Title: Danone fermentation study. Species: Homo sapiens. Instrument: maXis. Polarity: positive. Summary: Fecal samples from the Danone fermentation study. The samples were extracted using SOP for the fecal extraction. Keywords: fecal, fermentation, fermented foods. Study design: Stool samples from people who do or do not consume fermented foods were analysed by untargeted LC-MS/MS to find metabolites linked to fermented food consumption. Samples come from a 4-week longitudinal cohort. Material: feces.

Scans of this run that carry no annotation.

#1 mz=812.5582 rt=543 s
mz,intensity
81.0304,7
87.0430,88
115.0743,7
117.0900,16
145.0872,9
175.1384,8
176.1395,6
229.1427,6
242.2848,6
244.1712,6
258.1619,6
261.1685,7
284.7044,6
337.1100,6
417.2471,7
475.2860,6
545.3654,6
632.5642,6
635.5814,6
641.9426,6
652.5897,8
737.5200,8
762.4998,7
768.5148,7
791.5291,22
792.0309,31
792.5295,12
809.5215,10
809.5908,25
809.6782,9
810.0751,14
810.5942,18
812.5595,100

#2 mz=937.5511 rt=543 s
mz,intensity
101.0712,3
185.0443,2
203.1472,3
251.1266,2
252.1347,3
277.0396,2
337.1051,3
396.0162,2
413.0343,2
487.3921,2
633.2917,2
677.2753,3
695.2776,4
712.3644,2
723.3618,3
751.3539,5
758.7811,2
765.5610,5
767.4099,4
779.4180,5
807.4218,6
808.4118,3
822.5710,2
842.5013,2
851.5877,2
863.4863,2
879.4748,3
881.4985,3
882.4853,3
883.4896,2
897.8433,2
935.3286,2
935.5324,35
935.6619,3
935.7336,3
937.5492,100

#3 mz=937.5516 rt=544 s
mz,intensity
151.0762,2
249.1206,2
251.1253,2
322.1425,2
349.0068,3
371.2489,2
372.1710,2
395.0231,3
413.0333,6
447.9815,2
463.1994,2
525.2439,2
577.2891,2
621.2042,3
649.2822,2
677.3585,2
695.2946,2
696.2797,2
717.4788,2
737.5189,2
749.3167,2
751.3580,7
765.5684,3
765.6062,3
767.5836,2
779.4228,2
807.2827,2
807.4065,9
809.4308,2
825.4300,4
843.5018,3
881.4877,8
883.5062,2
935.5353,21
935.6707,3
937.5532,100

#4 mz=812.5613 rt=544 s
mz,intensity
81.0307,17
87.0442,65
88.0454,6
115.0769,6
117.0895,9
159.1418,10
175.1330,18
200.1225,14
229.1285,11
233.1744,7
260.2372,7
270.7083,6
291.2219,6
337.1014,8
341.1978,6
447.2966,5
467.8066,6
487.3257,6
496.3301,9
525.8533,10
583.3923,6
587.5482,10
643.5150,10
652.5701,6
763.0127,6
765.4988,6
791.5360,26
792.0389,31
792.5379,8
809.5698,22
809.6267,12
810.0857,18
810.5980,13
812.5566,100

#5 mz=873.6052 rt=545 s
mz,intensity
99.0793,2
101.0959,2
117.0901,7
157.1030,1
157.1235,2
175.1317,5
186.1250,2
233.1733,2
255.1516,1
273.1823,2
302.2131,2
331.2178,2
380.2563,1
505.3368,5
563.3783,3
564.3870,1
587.5572,2
621.4111,1
679.4612,2
680.4935,2
737.5048,2
738.5037,3
786.5399,2
795.5421,2
853.5930,2
863.1207,2
863.6153,2
869.6351,3
870.1047,2
870.6105,6
871.0446,3
871.1281,26
871.5421,3
871.6281,30
871.7589,1
873.6061,100

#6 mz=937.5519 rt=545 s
mz,intensity
175.1385,2
218.1097,1
349.0176,3
350.0193,1
395.0179,3
396.1861,1
397.0232,2
414.0460,2
587.5627,1
591.3311,2
633.2883,1
649.2921,2
677.2790,2
695.2889,4
751.3310,4
765.5677,3
769.3516,2
780.3413,1
805.3895,2
807.4252,10
808.4153,2
825.4263,2
842.4954,3
843.5054,2
881.5105,4
882.4711,1
883.6008,2
933.6299,2
933.7162,1
934.6566,1
935.4692,2
935.5356,15
935.6376,2
935.6929,2
937.5477,100

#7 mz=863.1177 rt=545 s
mz,intensity
81.0298,20
101.0959,20
115.0734,19
117.0905,100
157.1245,20
173.1136,10
175.1316,68
186.1234,33
195.1494,10
215.1457,35
233.1730,39
244.1658,30
255.1611,13
273.1885,28
291.2157,16
302.2087,18
302.7073,11
313.1990,10
331.2223,18
358.7825,10
369.2509,10
371.2465,11
389.2631,18
447.2988,11
465.3444,14
487.3206,13
503.3225,14
563.3801,16
679.4679,14
737.5024,20
786.0385,10
795.5386,10
796.5488,13
859.5810,11
860.5943,11
863.1079,12

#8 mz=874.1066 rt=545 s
mz,intensity
81.0301,2
99.0810,2
101.0946,1
115.0765,1
117.0921,4
175.1308,2
215.1470,1
233.1759,2
244.1668,2
273.1888,3
302.2088,3
371.2467,2
389.2583,1
447.2860,3
505.3333,2
506.3288,2
621.4180,3
622.4280,1
679.4617,2
680.4625,1
735.4916,1
736.4863,1
737.5028,4
738.5042,1
795.5516,2
853.5750,2
853.6072,1
863.1206,1
870.1158,2
870.6248,3
871.1291,24
871.6304,19
871.9466,1
872.1271,15
872.5959,12
874.1055,100

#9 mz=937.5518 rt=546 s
mz,intensity
87.0399,3
117.0902,3
133.0850,3
135.1154,3
175.0500,2
251.1181,2
252.1358,2
307.2689,4
339.0387,3
395.0191,2
396.0258,3
419.2490,2
563.4101,3
619.4498,2
677.2849,5
695.2822,3
751.3597,4
752.3617,4
764.5728,6
765.5752,9
766.5800,3
767.5705,4
779.4421,2
807.4122,6
808.4434,2
843.5020,3
873.4034,2
874.1034,3
881.4710,5
882.5007,5
883.4933,4
933.6750,3
933.7004,2
935.5415,13
935.7134,3
937.5521,100

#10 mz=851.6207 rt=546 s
mz,intensity
87.0428,25
101.0766,8
108.0851,14
117.0910,70
118.0954,14
133.0833,10
157.1047,9
157.1201,11
159.1401,10
175.1337,93
204.1588,33
215.1622,9
233.1775,100
234.1758,15
262.2023,16
262.7059,10
291.2145,29
292.2268,8
307.2647,9
341.2293,8
379.2473,8
407.2989,10
425.3058,8
473.2463,8
619.4462,8
622.4278,10
764.5603,14
808.0071,27
814.5229,10
845.5996,9
847.6452,9
847.6873,9
848.6578,9
849.1042,16
849.5714,21
850.1012,8

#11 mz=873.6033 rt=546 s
mz,intensity
99.0820,2
101.0937,1
115.0748,1
117.0906,6
157.1203,1
175.1318,3
186.1289,1
215.1476,1
233.1762,1
244.1687,2
273.1880,1
291.2170,1
302.2032,1
331.2336,1
389.2551,1
447.2982,1
505.3365,1
563.3763,3
621.4185,3
622.4245,1
679.4539,2
737.4992,1
738.5089,1
795.5485,2
796.5413,2
853.5834,2
854.5850,1
863.1070,1
863.6132,1
869.6373,1
870.1090,2
870.6185,2
871.1251,19
871.5307,1
871.6284,26
873.6039,100

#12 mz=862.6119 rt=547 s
mz,intensity
81.0308,14
87.0430,14
99.0795,28
101.0950,30
115.0745,24
117.0903,100
157.1225,22
159.1376,11
175.1334,80
186.1248,41
215.1453,41
233.1770,35
244.1673,54
264.1792,12
273.1872,67
291.2206,19
299.7325,14
302.2081,41
302.7100,19
331.2274,31
331.7323,10
349.2587,11
360.2476,12
389.2579,24
418.2950,9
447.2934,27
505.3412,27
563.3815,37
564.3845,10
621.4219,23
679.4662,16
680.4620,10
737.5007,26
795.5413,21
853.5921,11
859.6125,12

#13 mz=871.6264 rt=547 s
mz,intensity
81.0308,8
87.0415,6
99.0788,9
117.0906,21
157.1231,7
175.1346,16
215.1427,5
233.1736,9
244.1661,8
273.1860,16
302.2035,6
313.2025,6
387.2428,5
389.2483,14
447.2934,17
505.3334,15
545.3755,5
563.3777,14
564.3804,8
619.4057,6
621.4173,13
622.4215,5
679.4600,17
680.4642,6
735.4838,5
737.5045,22
738.5038,8
795.5474,14
796.5427,6
853.5897,11
863.1147,6
868.6485,21
869.1445,13
869.6577,11
870.1140,14
871.6312,100

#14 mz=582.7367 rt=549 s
mz,intensity
87.0428,51
100.9988,30
115.0764,53
117.0907,76
137.1118,26
157.1014,68
157.1235,33
175.1275,26
186.1235,34
215.1482,48
233.1742,54
242.2816,28
243.1624,22
244.1642,39
247.8319,61
262.2471,23
263.2086,22
267.1758,65
273.6995,28
277.1820,24
279.2375,27
282.2751,27
308.2751,25
310.3122,43
313.2006,28
331.7363,27
342.7342,36
371.2468,28
389.2521,100
438.7917,30
447.2890,96
468.2795,34
505.3394,52
563.3743,43
563.5542,34
580.5488,37

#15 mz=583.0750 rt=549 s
mz,intensity
81.0329,19
99.0817,39
117.0921,100
137.1083,26
157.1029,21
157.1209,34
175.1336,52
185.1172,45
186.1215,34
197.1203,24
215.1456,56
244.1694,24
247.8321,85
248.1644,36
267.1889,25
273.1846,58
296.2621,20
302.2085,36
310.3127,25
313.2044,23
351.2289,23
371.2493,23
380.2484,23
389.2442,44
408.2625,23
437.2878,27
438.2813,25
447.2927,56
448.3017,22
458.2993,26
496.3413,20
496.8365,35
505.3443,22
545.3565,22
563.3762,29
580.6107,21

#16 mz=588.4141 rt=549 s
mz,intensity
81.0316,54
99.0790,63
117.0928,51
175.1360,37
215.1461,44
227.8134,58
233.1765,46
247.8304,39
255.1574,44
267.1808,85
273.1914,46
305.8698,65
310.3098,65
313.2032,53
325.2216,53
380.2478,60
389.2461,100
409.2618,46
447.2943,58
448.2955,38
467.3112,39
505.3391,84
545.8756,44
563.3803,46
586.4546,42
588.4158,49

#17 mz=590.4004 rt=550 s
mz,intensity
81.0303,6
99.0815,5
117.0913,7
157.1078,3
175.1337,8
186.1263,4
206.1382,4
215.1458,4
247.8074,3
247.8327,5
248.1652,6
305.1758,4
310.3134,10
313.2007,3
314.1955,3
325.2260,3
344.9052,3
351.2218,3
379.2440,3
380.2351,3
389.2536,5
425.1875,3
438.2869,6
447.2946,4
467.3067,5
505.3271,6
563.3749,5
564.3740,3
587.4447,5
587.5496,69
588.4658,5
588.5534,34
590.4028,100

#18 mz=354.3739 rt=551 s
mz,intensity
96.0923,1
97.0509,1
102.0908,3
116.0996,1
123.1150,1
145.1228,1
225.0111,1
270.2846,1
310.2888,1
310.3168,2
316.0166,1
317.1670,1
331.2994,1
336.2996,1
338.1508,1
338.3308,1
339.2576,1
339.6562,1
352.3632,1
354.3754,100

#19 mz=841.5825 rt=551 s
mz,intensity
87.0437,79
99.0772,12
108.0855,10
115.0728,11
117.0894,10
175.1311,11
200.1239,8
203.1285,6
204.1311,9
215.1678,6
229.1475,8
314.2335,7
319.2161,7
337.1054,11
359.1970,7
389.2472,7
429.2805,8
526.3477,7
559.3344,6
820.5574,35
821.0522,25
821.5559,13
823.5275,9
837.4737,8
837.6017,8
838.5371,9
838.5999,29
838.6976,12
839.1000,27
839.5984,33
841.5809,100

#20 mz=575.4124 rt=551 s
mz,intensity
79.0628,18
81.0294,39
87.0425,50
99.0799,39
101.0959,32
108.0847,72
115.0747,27
117.0909,100
137.1061,41
157.0998,23
157.1230,31
166.1280,31
175.1326,81
176.7912,17
186.1237,35
195.1444,17
195.8068,30
215.1506,47
215.8188,17
233.1759,71
244.1637,27
259.8520,21
262.1973,20
282.2820,17
302.2090,18
309.3773,15
337.0997,15
351.2568,17
389.2502,44
447.2946,42
505.3378,55
573.3663,40
573.4508,23
573.4918,21
573.5254,25
575.4138,54

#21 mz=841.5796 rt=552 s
mz,intensity
87.0428,88
99.0779,5
117.0874,9
157.1227,9
176.1393,5
200.1211,6
203.1287,16
233.1763,6
234.1810,5
261.1638,8
316.2002,7
341.1871,5
365.1395,6
417.2545,5
467.3114,5
475.2966,5
527.4064,4
551.4634,4
569.3436,6
573.3588,5
765.5056,5
820.5505,16
821.0588,23
821.5548,16
822.0569,10
837.5415,12
837.5799,14
838.6005,21
838.7144,4
839.0965,21
839.2510,8
839.5950,20
839.9241,6
841.5831,100

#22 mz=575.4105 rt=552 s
mz,intensity
81.0301,20
87.0426,34
99.0825,22
101.0969,15
108.0861,37
115.0741,27
117.0900,100
137.1054,40
157.1186,39
166.1262,28
175.1318,57
186.1233,59
195.8051,28
196.1375,17
204.1523,22
207.1413,16
215.1488,49
233.1744,54
244.1651,30
291.2266,15
340.2401,14
367.2676,20
389.2477,47
427.3026,14
429.2832,14
447.2888,28
448.2932,17
505.3344,16
561.3640,16
563.3732,27
572.4858,13
573.3577,34
573.4038,31
573.4479,22
573.4972,15
575.4168,54

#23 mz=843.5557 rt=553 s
mz,intensity
81.0318,2
87.0430,15
99.0794,2
101.0708,2
101.0959,2
117.0905,4
145.0839,2
175.1331,3
200.1208,3
203.1307,3
229.1390,3
233.1750,2
258.1649,2
261.1732,2
287.1841,3
337.1032,2
417.2465,2
527.4032,2
533.3286,2
591.3879,2
797.5600,2
820.5508,8
821.0653,6
839.2610,2
839.5930,3
840.6036,3
840.8991,2
840.9407,2
841.0775,34
841.2413,4
841.4921,2
841.5826,50
841.9136,5
843.5585,100

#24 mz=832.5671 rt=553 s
mz,intensity
87.0429,100
99.0798,9
101.0942,6
115.0713,5
117.0905,20
145.0844,4
157.1039,5
158.1278,5
175.1340,18
186.1252,4
195.1489,5
200.1008,4
200.1255,13
203.1286,26
204.1261,5
229.1437,19
233.1757,11
255.1484,4
258.1646,12
261.1675,6
285.7103,4
287.1849,12
387.2428,4
429.2803,4
438.2960,5
475.2851,8
631.3900,5
661.4454,5
666.6066,9
667.6083,7
679.4768,4
828.6124,6
829.5620,9
830.5651,6
830.6417,4
832.5583,6

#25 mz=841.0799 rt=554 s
mz,intensity
81.0298,6
87.0447,62
101.0980,6
117.0903,10
137.1040,11
157.1206,5
203.1287,21
227.2048,9
229.1392,9
233.1725,8
261.1696,6
337.0992,8
341.1963,5
359.2105,5
399.2276,6
417.2419,5
475.2869,10
591.3651,5
707.4562,5
792.0482,6
820.5559,17
821.0605,29
821.5508,17
821.9499,5
822.0511,6
836.6232,5
837.5067,5
837.5748,12
837.6364,16
838.6053,29
839.1068,16
839.2550,6
839.5780,23
841.0791,100

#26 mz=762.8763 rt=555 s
mz,intensity
81.0305,31
87.0434,57
99.0794,88
101.0703,65
117.0911,62
157.1218,67
175.1305,45
206.1430,29
215.1491,32
233.1728,59
235.1589,42
360.2491,34
389.2568,41
409.2611,30
429.2878,37
438.2892,37
467.3053,40
496.8327,36
505.3257,29
545.3652,30
563.3877,35
621.4026,39
679.4672,48
737.5039,40
756.8618,30
757.2073,29
760.5343,59
761.2180,30
762.8742,100

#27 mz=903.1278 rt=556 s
mz,intensity
81.0318,2
87.0429,2
115.0728,2
117.0912,6
157.1036,2
175.1331,3
244.1678,2
302.2169,2
331.2142,3
389.2608,2
429.2924,2
447.3008,2
505.3346,2
562.2133,2
563.3803,2
587.5441,4
619.3970,2
621.4158,3
679.4706,3
719.5065,2
734.5359,2
735.5404,2
737.5169,3
795.5352,2
899.6288,4
899.6699,7
899.9711,4
900.1415,17
900.2837,3
900.5056,2
900.5400,2
900.6538,23
901.1466,9
901.5285,2
901.6097,12
903.1259,100

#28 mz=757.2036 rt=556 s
mz,intensity
81.0303,41
87.0432,41
99.0795,54
101.0950,51
115.0730,38
117.0903,81
157.1217,87
159.1393,28
175.1326,100
206.1414,45
233.1714,44
244.1674,25
267.1764,24
273.1858,27
325.2231,35
380.2483,25
389.2538,46
409.2650,28
438.2874,74
438.7869,32
447.2857,46
448.2990,24
467.8100,33
487.3351,25
496.3338,33
505.3314,42
525.3467,23
554.3721,34
563.3810,38
583.3803,24
612.4111,24
621.4234,60
679.4537,35
737.4977,40
754.5295,27
755.5549,26

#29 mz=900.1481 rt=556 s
mz,intensity
81.0309,36
108.0841,11
115.0762,25
117.0889,31
175.1326,21
197.1165,8
233.1796,14
244.1782,9
299.7304,12
331.2041,16
389.2630,10
447.2907,11
505.3384,17
517.2181,7
563.3687,15
587.5395,12
621.4086,10
623.2540,15
680.4615,10
734.5291,32
735.4758,8
736.5596,10
737.4959,24
795.5291,10
796.5429,7
853.5800,10
891.6317,13
892.1401,11
896.7205,9
897.6069,13
897.6761,21
898.1715,17
898.5717,16
900.1474,100

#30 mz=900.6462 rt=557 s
mz,intensity
87.0423,7
99.0799,9
117.0909,19
157.1191,7
159.1416,6
175.1322,20
205.0881,6
233.1722,9
273.1891,9
291.2219,10
302.2073,7
387.2357,7
389.2560,11
447.2950,17
505.3333,16
506.3295,10
563.2296,6
563.3734,12
564.3918,10
587.5471,8
620.4261,7
621.4194,30
623.2451,7
679.4609,14
734.5516,7
737.5005,10
738.5043,7
795.5439,6
853.5743,7
896.1306,7
897.6584,26
898.1404,9
898.5861,8
898.6725,19
899.1368,22
900.6471,100

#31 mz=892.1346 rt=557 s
mz,intensity
87.0435,15
99.0785,22
101.0950,41
115.0752,53
117.0905,100
157.1194,23
159.1393,20
175.1329,71
186.1236,62
215.1448,37
231.1571,14
233.1760,53
244.1665,49
272.1761,21
273.1883,70
291.2149,17
302.2083,19
302.7081,24
313.2000,23
331.2281,33
389.2567,19
418.2896,20
447.2937,39
505.3318,23
506.3387,15
563.3848,31
564.3804,19
621.4202,24
679.4602,19
736.4926,15
737.4998,30
795.5433,25
853.5925,15
887.5996,14
888.5957,16
889.6567,75

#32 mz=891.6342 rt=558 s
mz,intensity
87.0441,16
99.0800,46
101.0958,33
117.0906,100
157.1220,24
159.1404,13
175.1354,71
186.1243,39
215.1462,21
233.1758,48
244.1665,65
273.1869,68
291.2188,12
299.7313,14
302.2074,34
302.7123,12
331.2291,34
360.2531,25
360.7517,14
389.2703,30
447.2984,26
505.3338,32
563.3766,27
621.4181,34
622.4275,16
677.4380,12
679.4606,38
680.4614,18
737.5073,28
795.5426,22
853.5946,25
887.6018,30
888.1014,32
888.6075,26
889.1167,14
889.6599,38

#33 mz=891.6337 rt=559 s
mz,intensity
87.0424,22
99.0787,25
101.0953,34
115.0749,30
117.0909,100
157.1219,23
159.1371,20
175.1321,71
176.1366,15
186.1232,57
215.1456,46
233.1754,59
244.1671,72
273.1869,59
291.2206,18
293.2021,15
302.2084,59
302.7149,18
331.2284,30
331.7298,19
360.2492,17
389.2541,26
445.2777,15
447.2936,32
505.3334,28
563.3766,36
621.4212,33
677.4496,17
679.4571,26
680.4666,15
737.5013,28
795.5474,24
887.5985,18
888.0969,19
888.5922,17
889.6602,67

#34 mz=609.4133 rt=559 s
mz,intensity
81.0317,3
117.0920,8
175.1364,4
186.1249,7
215.1466,6
244.1642,3
247.8288,4
248.1680,5
255.1563,3
273.1872,4
286.8613,3
295.1855,2
331.2233,4
411.1565,3
447.2907,4
466.2927,2
468.3260,2
505.3372,4
564.3822,3
606.3583,3
606.4130,3
606.4926,3
609.4144,100

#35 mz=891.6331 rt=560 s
mz,intensity
87.0429,25
99.0805,39
101.0954,38
115.0750,29
117.0901,100
157.1216,36
175.1321,92
186.1249,34
206.1429,15
215.1452,59
233.1737,53
234.1811,16
244.1669,70
264.1841,14
273.1873,63
291.2184,14
302.2092,56
331.2297,33
331.7341,14
360.2513,26
360.7568,16
389.2585,19
418.2907,16
447.2944,28
505.3394,34
563.3803,30
621.4216,31
679.4611,27
737.5003,31
738.5041,16
795.5441,21
853.5866,20
887.5953,20
888.1030,26
888.6051,20
889.6609,55

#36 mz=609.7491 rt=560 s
mz,intensity
81.0302,4
87.0433,3
117.0900,8
157.1040,3
175.1346,5
215.1356,3
233.1729,4
247.8325,8
267.1807,6
273.1871,3
286.8599,3
351.2326,3
380.2481,3
389.2505,4
409.2679,2
438.2924,6
505.3353,4
554.3771,3
561.3599,3
563.3773,3
583.3934,3
603.4167,2
607.4940,3
607.7556,2
609.7490,100

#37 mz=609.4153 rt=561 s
mz,intensity
81.0299,4
87.0446,3
117.0907,6
145.0877,2
157.1204,3
185.1164,2
186.1237,4
215.1483,2
244.1662,4
247.8291,7
248.1664,4
267.8444,2
300.9800,2
302.2103,2
331.2083,3
371.2402,2
379.2376,3
389.2495,3
409.2716,2
438.2869,3
438.7927,3
447.2841,3
496.3320,2
505.3382,3
506.3423,2
525.3534,2
563.3791,4
609.4144,100

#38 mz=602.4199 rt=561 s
mz,intensity
81.0297,69
99.0814,29
115.0729,29
117.0909,100
157.1234,31
175.1308,48
186.1247,47
215.1473,58
227.8124,25
228.8181,36
244.1678,42
247.8307,77
267.1798,47
286.8645,25
302.2088,32
313.2010,33
319.1870,51
331.2133,45
331.2419,22
351.2213,22
380.2422,45
389.2525,85
390.2548,26
409.2668,38
429.2782,22
437.2831,22
438.7938,36
443.3513,37
447.2947,76
467.2996,32
496.3318,23
505.3305,35
563.3728,28
599.4293,54
599.7328,30
600.4316,43

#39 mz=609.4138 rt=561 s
mz,intensity
81.0307,6
87.0456,2
99.0778,4
115.0741,2
117.0911,5
157.1209,3
175.1334,3
186.1235,6
215.1459,3
228.8205,3
233.1768,3
244.1678,4
247.8302,7
248.1662,4
255.1564,2
267.1794,5
273.1867,4
302.2104,3
305.8764,2
306.2124,2
331.2132,2
380.2503,2
389.2509,3
447.2919,6
467.3089,2
505.3365,2
563.3773,4
607.4313,2
607.7619,2
609.4146,100

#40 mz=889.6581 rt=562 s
mz,intensity
81.0300,17
87.0428,22
99.0797,39
101.0962,34
115.0752,39
117.0903,100
157.1218,30
159.1375,18
175.1337,66
186.1239,26
215.1471,28
233.1752,38
244.1665,54
273.1884,50
291.2187,21
302.2088,51
302.7101,16
331.2262,30
331.7326,18
360.2482,20
389.2563,43
447.2964,42
505.3369,33
506.3386,19
563.3786,55
621.4179,43
622.4255,16
679.4603,45
680.4653,23
737.5014,51
738.5081,16
795.5420,32
853.5867,24
887.6060,69
888.1074,56
889.6578,29
